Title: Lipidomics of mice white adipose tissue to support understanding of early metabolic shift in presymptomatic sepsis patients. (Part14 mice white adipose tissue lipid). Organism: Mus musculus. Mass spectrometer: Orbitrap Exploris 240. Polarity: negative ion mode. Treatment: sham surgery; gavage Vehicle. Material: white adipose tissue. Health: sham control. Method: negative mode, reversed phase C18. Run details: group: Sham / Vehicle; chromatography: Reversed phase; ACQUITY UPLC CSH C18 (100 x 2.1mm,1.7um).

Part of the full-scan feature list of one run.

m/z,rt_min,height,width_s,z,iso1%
718.995,4.45,1.8e5,3,1,45
588.403,4.45,1.6e5,5,-,-
798.101,4.46,4.2e5,3,-,-
704.026,4.46,2.2e5,4,1,72
660.461,4.46,2.0e5,5,1,49
695.129,4.47,3.7e5,3,1,44
714.055,4.47,2.9e5,4,1,59
826.415,4.47,2.7e5,4,1,44
747.557,4.47,2.1e5,4,1,48
701.551,4.48,3.3e5,5,1,51
618.477,4.48,2.1e5,6,1,43
618.254,4.49,2.7e5,5,1,36
608.226,4.49,2.3e5,4,1,40
584.188,4.49,2.1e5,7,1,43
656.284,4.50,6.9e5,5,1,34
666.312,4.50,4.8e5,5,1,41
346.177,4.50,3.5e5,4,1,24
719.104,4.50,2.9e5,4,-,-
371.066,4.50,2.0e5,5,1,24
660.278,4.50,1.9e5,5,1,30
803.105,4.51,3.6e5,5,1,79
821.115,4.51,2.4e5,5,1,73
219.845,4.52,1.1e6,14,-,-
221.842,4.52,6.7e5,14,-,-
210.950,4.52,6.3e5,15,-,-
256.955,4.52,5.6e5,39,-,-
560.190,4.52,5.1e5,5,1,35
217.866,4.52,3.8e5,14,-,-
229.874,4.52,3.5e5,13,-,-
489.360,4.52,2.8e5,4,1,24
493.242,4.52,2.7e5,16,1,29
570.218,4.52,2.6e5,4,1,30
502.138,4.52,2.4e5,14,-,-
257.819,4.52,2.3e5,40,-,-
526.207,4.52,2.2e5,5,1,40
562.186,4.54,7.0e5,5,1,28
664.435,4.54,5.4e5,7,1,37
221.025,4.54,4.0e5,15,1,9
225.897,4.54,3.5e5,13,-,-
239.949,4.54,3.5e5,13,-,-
